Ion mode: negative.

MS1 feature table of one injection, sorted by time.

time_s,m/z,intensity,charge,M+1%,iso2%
690,137.036,8.7e4,-,-,-
690,233.155,6.2e4,-,-,-
690,101.036,5.8e4,-,-,-
690,381.010,5.0e4,-,-,-
690,466.988,4.5e4,-,-,-
690,421.043,4.2e4,-,-,-
690,249.150,3.9e4,-,-,-
690,232.041,3.9e4,-,-,-
690,305.052,3.8e4,-,-,-
691,304.088,1.2e5,-,-,-
691,422.005,5.3e4,-,-,-
691,146.046,8.5e4,-,-,-
691,244.971,6.5e4,-,-,-
691,149.046,6.3e4,-,-,-
691,326.974,4.6e4,-,-,-
691,474.976,4.4e4,-,-,-
691,423.087,4.4e4,-,-,-
693,341.074,1.4e5,1,17,-
693,185.010,1.3e5,-,-,-
693,533.088,1.2e5,-,-,-
693,102.020,8.9e4,-,-,-
693,206.937,8.2e4,-,-,-
693,228.984,7.9e4,-,-,-
693,426.021,6.6e4,-,-,-
693,244.986,5.7e4,-,-,-
693,275.089,5.3e4,-,-,-
693,373.021,4.2e4,-,-,-
693,238.008,4.0e4,-,-,-
693,645.043,3.5e4,-,-,-
694,511.106,8.3e4,-,-,-
694,285.073,3.0e5,1,14,-
694,689.009,7.0e4,-,-,-
694,185.082,6.0e4,-,-,-
694,238.979,5.4e4,-,-,-
694,127.999,5.1e4,-,-,-
694,394.978,3.9e4,-,-,-
695,441.070,3.5e4,-,-,-
696,185.112,9.5e4,-,-,-
696,113.036,9.4e4,-,-,-
696,84.009,7.9e4,-,-,-
696,404.006,6.6e4,-,-,-
696,402.012,5.4e4,-,-,-
696,235.046,4.8e4,-,-,-
696,418.105,4.1e4,-,-,-
696,368.978,3.7e4,-,-,-
696,194.997,3.6e4,-,-,-
696,394.014,3.5e4,-,-,-
696,309.023,3.5e4,-,-,-
697,334.011,3.0e5,-,-,-
697,98.967,1.3e5,-,-,-
697,365.022,9.8e4,-,-,-
697,145.051,8.0e4,-,-,-
697,120.002,6.8e4,-,-,-
697,403.009,5.9e4,-,-,-
697,557.080,4.2e4,-,-,-
697,220.179,4.2e4,-,-,-
697,421.803,3.8e4,-,-,-
698,445.005,7.7e4,-,-,-
698,675.013,4.8e4,-,-,-
699,135.013,8.7e4,-,-,-
699,161.046,7.4e4,-,-,-
699,682.999,7.4e4,-,-,-
699,309.993,5.7e4,-,-,-
699,156.067,3.8e4,-,-,-
700,98.025,1.6e5,-,-,-
700,116.035,1.1e5,-,-,-
700,423.259,1.1e5,-,-,-
700,115.077,8.5e4,-,-,-
700,73.029,8.0e4,-,-,-
700,149.010,7.6e4,-,-,-
700,295.031,7.2e4,-,-,-
700,112.999,5.7e4,-,-,-
700,78.959,5.1e4,-,-,-
700,301.035,4.3e4,-,-,-
700,235.171,4.1e4,-,-,-
700,127.040,3.8e4,-,-,-
700,281.249,3.8e4,-,-,-
700,259.023,3.7e4,-,-,-
700,643.120,3.6e4,-,-,-
701,263.022,6.0e4,-,-,-
702,365.035,1.9e5,1,14,-
702,667.027,1.8e5,1,34,-
702,744.088,1.4e5,1,28,-
702,130.051,9.2e4,-,-,-
702,154.088,5.6e4,-,-,-
702,239.060,4.1e4,-,-,-
703,335.043,3.5e5,-,-,-
703,387.016,6.5e4,-,-,-
703,371.540,8.6e4,-,-,-
703,122.025,6.4e4,-,-,-
703,185.155,4.9e4,-,-,-
705,135.034,2.6e5,-,-,-
705,293.050,1.5e5,-,-,-
705,96.978,9.5e4,-,-,-
705,568.073,5.9e4,1,28,-
705,124.041,4.6e4,-,-,-
706,338.067,4.9e5,1,10,-
706,154.999,1.5e5,-,-,-
706,81.046,8.0e4,-,-,-
706,78.959,6.9e4,-,-,-
706,291.088,6.8e4,-,-,-
706,86.025,6.6e4,-,-,-
706,134.986,5.6e4,-,-,-
706,396.032,5.2e4,-,-,-
706,135.045,5.1e4,-,-,-
708,135.072,2.5e5,-,-,-
708,168.982,1.6e5,-,-,-
708,334.047,1.0e5,-,-,-
708,318.047,8.2e4,-,-,-
708,204.015,5.3e4,-,-,-
708,158.083,5.0e4,-,-,-
708,88.041,4.8e4,-,-,-
708,377.017,4.4e4,-,-,-
708,406.045,3.5e4,-,-,-
708,239.141,3.4e4,-,-,-
709,239.004,1.1e5,-,-,-
709,390.037,1.4e5,-,-,-
709,100.041,7.9e4,-,-,-
709,330.047,5.5e4,-,-,-
709,143.035,4.9e4,-,-,-
709,154.015,4.6e4,-,-,-
709,288.976,4.4e4,-,-,-
709,102.056,4.4e4,-,-,-
709,159.067,4.3e4,-,-,-
709,180.990,4.2e4,-,-,-
709,336.058,4.2e4,-,-,-
709,112.041,4.0e4,-,-,-
709,336.047,3.9e4,-,-,-
709,424.056,3.9e4,-,-,-
709,144.067,3.8e4,-,-,-
709,297.048,3.5e4,-,-,-
711,395.029,2.6e5,-,-,-
711,135.071,1.9e5,-,-,-
711,199.171,1.5e5,-,-,-
711,135.037,1.0e5,-,-,-
711,483.044,8.8e4,-,-,-
711,394.032,7.6e4,-,-,-
711,205.036,7.5e4,-,-,-
711,268.040,5.4e4,1,23,-
711,353.054,4.7e4,-,-,-
711,193.036,4.5e4,-,-,-
711,213.187,4.5e4,-,-,-
712,424.042,3.8e5,-,-,-
712,439.035,1.0e5,-,-,-
712,404.029,6.2e4,-,-,-
712,87.009,4.0e5,-,-,-
712,76.970,2.0e5,-,-,-
712,440.999,6.7e4,-,-,-
712,417.054,6.1e4,-,-,-
712,114.056,4.5e4,-,-,-
712,230.987,4.2e4,-,-,-
712,119.035,4.1e4,-,-,-
712,123.057,3.8e4,-,-,-
714,841.157,1.7e5,1,42,21
714,100.988,1.3e5,-,-,-
714,188.021,5.8e4,-,-,-
714,819.172,5.4e4,-,-,-
714,83.025,4.4e4,-,-,-
714,863.138,4.1e4,-,-,-
714,144.031,3.6e4,-,-,-
714,125.025,3.5e4,-,-,-
714,82.030,3.4e4,-,-,-
715,267.036,4.9e5,-,-,-
715,427.055,1.2e5,-,-,-
715,171.067,6.0e4,-,-,-
715,126.020,5.7e4,-,-,-
715,847.163,3.9e4,-,-,-
715,235.027,3.7e4,-,-,-
715,348.058,3.5e4,-,-,-
717,304.000,1.1e5,-,-,-
717,247.008,1.1e5,-,-,-
717,393.049,1.0e5,-,-,-
717,306.000,4.3e4,-,-,-
717,308.073,2.5e5,2,21,-
717,337.042,1.3e5,-,-,-
717,279.036,7.3e4,-,-,-
717,335.027,4.4e4,-,-,-
717,340.984,4.0e4,-,-,-
717,129.039,3.7e4,-,-,-
718,338.967,1.6e5,1,11,22
718,616.154,5.1e4,-,-,-
719,667.067,1.4e5,1,35,42
719,166.975,5.7e4,-,-,-
719,211.035,5.7e4,-,-,-
719,409.100,4.0e4,-,-,-
719,304.553,3.7e4,-,-,-
719,232.015,3.5e4,-,-,-
719,318.980,3.5e4,-,-,-
720,322.972,5.6e4,-,-,-
720,304.996,4.9e5,-,-,-
720,148.955,3.3e5,-,-,-
720,633.131,3.0e5,1,22,-
720,381.049,2.1e5,1,16,-
720,312.008,2.1e5,-,-,-
720,209.976,1.9e5,-,-,-
720,349.042,1.3e5,-,-,-
720,306.068,8.6e4,2,55,-
720,588.077,7.6e4,1,30,-
720,426.023,7.4e4,-,-,-
720,306.016,7.0e4,-,-,-
